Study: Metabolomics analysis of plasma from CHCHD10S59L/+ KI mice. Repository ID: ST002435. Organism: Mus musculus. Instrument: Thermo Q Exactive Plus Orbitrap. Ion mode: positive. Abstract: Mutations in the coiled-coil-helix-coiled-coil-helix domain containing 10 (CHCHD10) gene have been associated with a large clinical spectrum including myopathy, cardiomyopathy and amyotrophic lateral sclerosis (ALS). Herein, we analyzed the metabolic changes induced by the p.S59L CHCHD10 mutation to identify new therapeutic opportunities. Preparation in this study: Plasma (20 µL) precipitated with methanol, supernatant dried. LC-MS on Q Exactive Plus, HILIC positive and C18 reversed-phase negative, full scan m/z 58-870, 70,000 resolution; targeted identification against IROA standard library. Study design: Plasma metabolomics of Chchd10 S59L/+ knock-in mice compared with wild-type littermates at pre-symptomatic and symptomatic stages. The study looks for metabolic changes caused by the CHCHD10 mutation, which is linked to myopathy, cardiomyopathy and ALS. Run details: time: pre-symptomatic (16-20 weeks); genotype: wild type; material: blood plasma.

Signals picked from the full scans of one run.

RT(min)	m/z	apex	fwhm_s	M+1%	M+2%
6.10	226.952	2.3e8	7	4	-
6.10	158.964	8.0e7	7	2	-
6.10	430.915	5.6e7	7	7	3
6.10	362.927	4.5e7	7	6	2
6.10	498.902	3.3e7	6	8	3
6.10	566.890	2.6e7	6	10	4
6.10	634.878	2.0e7	6	10	4
6.10	702.866	1.5e7	6	11	4
6.10	770.854	1.4e7	6	12	4
6.10	294.940	9.7e6	7	-	-
6.10	838.842	5.2e6	6	14	5
6.10	804.848	3.1e6	6	15	-
6.12	228.956	2.9e6	7	-	-
6.16	216.923	4.9e6	4	-	-
6.16	221.111	3.1e6	8	13	5
6.27	346.026	2.6e6	6	12	-
6.27	120.081	2.2e7	6	9	-
6.27	210.051	9.9e6	6	9	-
6.28	166.087	2.1e7	6	10	-
6.33	122.097	3.9e6	30	-	-
6.36	202.180	1.3e8	2	12	-
6.37	116.071	2.6e6	61	-	-
6.55	132.102	4.4e7	5	7	-
6.55	86.097	2.9e7	5	0	-
6.55	176.066	7.8e6	6	7	-
6.69	182.082	4.8e6	5	-	-
6.73	526.294	3.5e6	4	29	5
6.73	132.102	1.3e7	5	7	-
6.74	86.097	1.0e7	5	6	-
6.80	206.886	4.4e7	6	-	-
6.80	122.925	7.5e7	7	1	15
6.80	290.848	4.4e7	6	3	28
6.80	458.771	1.0e7	6	6	44
6.80	208.885	9.4e6	6	3	9
6.80	374.810	3.5e6	6	5	36
6.81	542.733	1.2e7	6	7	51
6.81	626.695	3.3e6	5	8	60
6.85	274.874	2.9e6	12	-	-
6.90	834.603	3.2e7	3	50	14
6.90	832.588	8.7e6	4	49	-
6.92	150.059	4.0e6	5	7	-
6.92	151.144	3.8e6	4	8	-
6.92	76.077	1.6e7	7	3	-
6.94	848.560	1.4e7	3	47	18
6.95	810.603	1.4e8	3	51	15
6.95	478.294	4.0e6	4	-	-
6.95	794.609	3.3e6	3	56	-
6.96	808.584	4.9e7	4	39	-
6.97	844.529	1.8e7	3	50	23
6.98	806.572	1.9e8	3	51	-
6.99	796.588	4.9e6	3	53	-
7.00	804.556	4.5e6	6	51	-
7.00	454.294	4.3e6	4	21	5
7.03	782.572	2.9e8	3	48	-
7.03	820.528	3.2e7	4	48	-
7.03	812.619	3.2e7	3	52	-
7.04	768.594	5.2e6	3	46	15
7.04	814.630	5.9e6	4	33	-
7.05	780.557	2.7e7	3	49	-
7.05	818.513	4.0e6	3	53	-
7.07	800.619	4.9e6	3	47	21
7.09	822.539	6.2e6	9	52	-
7.10	826.566	3.3e6	5	31	-
7.11	786.603	3.6e8	4	-	-
7.11	784.588	1.2e8	4	47	-
7.11	788.613	6.8e7	4	29	6
7.12	824.559	1.7e7	5	47	-
7.12	787.607	1.7e8	4	-	-
7.14	782.572	3.6e7	3	50	-
7.15	770.573	3.2e6	3	47	-
7.15	772.588	1.4e7	3	51	-
7.17	798.542	1.0e7	3	44	16
7.18	760.585	2.3e8	5	42	11
7.19	125.000	4.0e6	5	-	-
7.20	146.082	7.6e6	41	-	-
7.20	780.555	7.0e6	6	-	-
7.21	184.074	1.4e7	5	6	-
7.21	758.572	6.5e8	4	47	-
7.21	98.985	3.1e6	3	-	-
7.21	756.557	2.1e7	6	47	-
7.21	781.558	3.9e6	6	-	-
7.22	746.608	2.7e6	3	54	14
7.23	796.527	2.4e7	5	43	-
7.23	744.593	3.4e6	3	39	-
7.23	746.571	5.0e6	3	46	22
7.23	116.071	2.6e6	7	-	-
7.24	744.557	6.3e6	2	46	-
7.25	816.578	1.6e7	4	48	-
7.26	732.556	2.0e7	4	47	-
7.28	734.572	2.9e7	3	45	11
7.28	800.583	1.5e7	4	48	22
7.28	814.562	5.3e6	6	47	-
7.28	798.568	5.0e6	5	48	-
7.28	730.541	3.9e6	3	45	-
7.31	828.542	2.7e6	3	46	-
7.37	788.547	3.7e7	4	47	13
7.37	772.552	3.2e7	3	47	26
7.37	826.502	3.7e6	4	46	17
7.37	810.505	2.9e6	3	44	-
7.41	172.095	3.9e6	4	7	-
